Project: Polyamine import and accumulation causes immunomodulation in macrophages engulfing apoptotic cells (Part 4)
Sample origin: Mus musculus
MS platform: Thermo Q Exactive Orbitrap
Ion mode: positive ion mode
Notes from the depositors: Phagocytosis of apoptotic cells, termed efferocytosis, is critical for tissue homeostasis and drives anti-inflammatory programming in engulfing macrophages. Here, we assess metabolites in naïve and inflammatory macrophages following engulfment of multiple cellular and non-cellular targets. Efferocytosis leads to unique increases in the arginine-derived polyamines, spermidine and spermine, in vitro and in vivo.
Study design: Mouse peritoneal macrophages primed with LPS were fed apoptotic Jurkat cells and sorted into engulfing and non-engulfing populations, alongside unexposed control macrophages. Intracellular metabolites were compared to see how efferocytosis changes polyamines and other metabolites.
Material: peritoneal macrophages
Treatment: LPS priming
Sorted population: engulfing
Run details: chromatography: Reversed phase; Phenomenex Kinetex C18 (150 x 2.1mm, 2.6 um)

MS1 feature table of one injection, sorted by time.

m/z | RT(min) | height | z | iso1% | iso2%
308.090 | 0.67 | 1.4e6 | - | - | -
250.079 | 0.67 | 9.3e5 | - | - | -
266.074 | 0.67 | 7.3e5 | - | - | -
330.072 | 0.67 | 7.1e5 | - | - | -
182.081 | 0.67 | 6.9e5 | - | - | -
348.069 | 0.67 | 4.3e5 | - | - | -
123.081 | 0.67 | 3.8e5 | - | - | -
144.102 | 0.67 | 2.5e5 | - | - | -
137.046 | 0.68 | 1.4e6 | - | - | -
178.122 | 0.68 | 1.3e6 | - | - | -
118.123 | 0.68 | 1.0e6 | - | - | -
86.097 | 0.68 | 1.0e6 | - | - | -
228.097 | 0.68 | 1.0e6 | - | - | -
160.133 | 0.68 | 9.1e5 | - | - | -
129.052 | 0.68 | 7.4e5 | - | - | -
241.154 | 0.68 | 6.5e5 | - | - | -
157.097 | 0.68 | 5.9e5 | - | - | -
243.182 | 0.68 | 5.5e5 | - | - | -
208.133 | 0.68 | 5.3e5 | - | - | -
134.118 | 0.68 | 4.5e5 | - | - | -
146.092 | 0.68 | 4.2e5 | - | - | -
189.123 | 0.68 | 4.1e5 | - | - | -
236.128 | 0.68 | 3.7e5 | - | - | -
126.066 | 0.68 | 3.6e5 | - | - | -
222.112 | 0.68 | 3.5e5 | - | - | -
163.053 | 0.68 | 3.2e5 | - | - | -
632.592 | 0.68 | 2.9e5 | - | - | -
141.066 | 0.68 | 2.1e5 | - | - | -
394.750 | 0.68 | 1.7e5 | - | - | -
462.757 | 0.68 | 1.6e5 | - | - | -
528.654 | 0.68 | 1.3e5 | - | - | -
173.078 | 0.68 | 7.8e5 | - | - | -
158.964 | 0.68 | 5.9e5 | - | - | -
240.859 | 0.68 | 4.6e5 | - | - | -
574.633 | 0.68 | 4.3e5 | - | - | -
89.072 | 0.68 | 3.0e5 | - | - | -
300.862 | 0.68 | 2.8e5 | - | - | -
530.651 | 0.68 | 2.5e5 | - | - | -
574.680 | 0.68 | 2.4e5 | - | - | -
630.595 | 0.68 | 2.3e5 | - | - | -
196.877 | 0.68 | 2.1e5 | - | - | -
552.651 | 0.68 | 1.9e5 | - | - | -
692.547 | 0.68 | 1.8e5 | - | - | -
402.754 | 0.68 | 1.7e5 | - | - | -
775.488 | 0.68 | 1.4e5 | - | - | -
127.050 | 0.68 | 1.4e5 | - | - | -
634.636 | 0.68 | 1.4e5 | - | - | -
540.701 | 0.68 | 1.4e5 | - | - | -
588.610 | 0.68 | 1.2e5 | - | - | -
109.076 | 0.68 | 1.2e5 | - | - | -
456.719 | 0.69 | 1.4e6 | - | - | -
238.862 | 0.69 | 1.4e6 | - | - | -
376.778 | 0.69 | 1.4e6 | - | - | -
396.763 | 0.69 | 1.3e6 | - | - | -
434.737 | 0.69 | 1.3e6 | - | - | -
153.139 | 0.69 | 1.2e6 | - | - | -
124.938 | 0.69 | 1.2e6 | - | - | -
374.781 | 0.69 | 1.1e6 | - | - | -
454.722 | 0.69 | 1.0e6 | - | - | -
120.966 | 0.69 | 1.0e6 | - | - | -
458.716 | 0.69 | 9.7e5 | - | - | -
296.820 | 0.69 | 9.4e5 | - | - | -
274.838 | 0.69 | 9.0e5 | - | - | -
514.678 | 0.69 | 8.5e5 | - | - | -
202.903 | 0.69 | 8.3e5 | - | - | -
342.799 | 0.69 | 8.2e5 | - | - | -
436.734 | 0.69 | 8.0e5 | - | - | -
432.740 | 0.69 | 7.6e5 | - | - | -
400.757 | 0.69 | 7.5e5 | - | - | -
378.775 | 0.69 | 7.1e5 | - | - | -
298.817 | 0.69 | 6.7e5 | - | - | -
320.817 | 0.69 | 6.7e5 | - | - | -
344.843 | 0.69 | 6.5e5 | - | - | -
436.781 | 0.69 | 6.4e5 | - | - | -
354.779 | 0.69 | 5.9e5 | - | - | -
518.719 | 0.69 | 5.6e5 | - | - | -
356.776 | 0.69 | 5.5e5 | - | - | -
460.760 | 0.69 | 5.2e5 | - | - | -
512.681 | 0.69 | 5.0e5 | - | - | -
414.734 | 0.69 | 4.9e5 | - | - | -
458.763 | 0.69 | 4.9e5 | - | - | -
516.722 | 0.69 | 4.8e5 | - | - | -
334.794 | 0.69 | 4.3e5 | - | - | -
572.636 | 0.69 | 4.2e5 | - | - | -
332.797 | 0.69 | 4.1e5 | - | - | -
472.693 | 0.69 | 3.9e5 | - | - | -
474.690 | 0.69 | 3.8e5 | - | - | -
576.677 | 0.69 | 3.6e5 | - | - | -
392.753 | 0.69 | 3.5e5 | - | - | -
288.859 | 0.69 | 3.4e5 | - | - | -
518.672 | 0.69 | 3.3e5 | - | - | -
144.952 | 0.69 | 3.2e5 | - | - | -
460.713 | 0.69 | 3.2e5 | - | - | -
450.711 | 0.69 | 3.1e5 | - | - | -
150.128 | 0.69 | 3.0e5 | - | - | -
182.902 | 0.69 | 3.0e5 | - | - | -
166.934 | 0.69 | 2.8e5 | - | - | -
492.695 | 0.69 | 2.7e5 | - | - | -
416.731 | 0.69 | 2.6e5 | - | - | -
440.776 | 0.69 | 2.5e5 | - | - | -
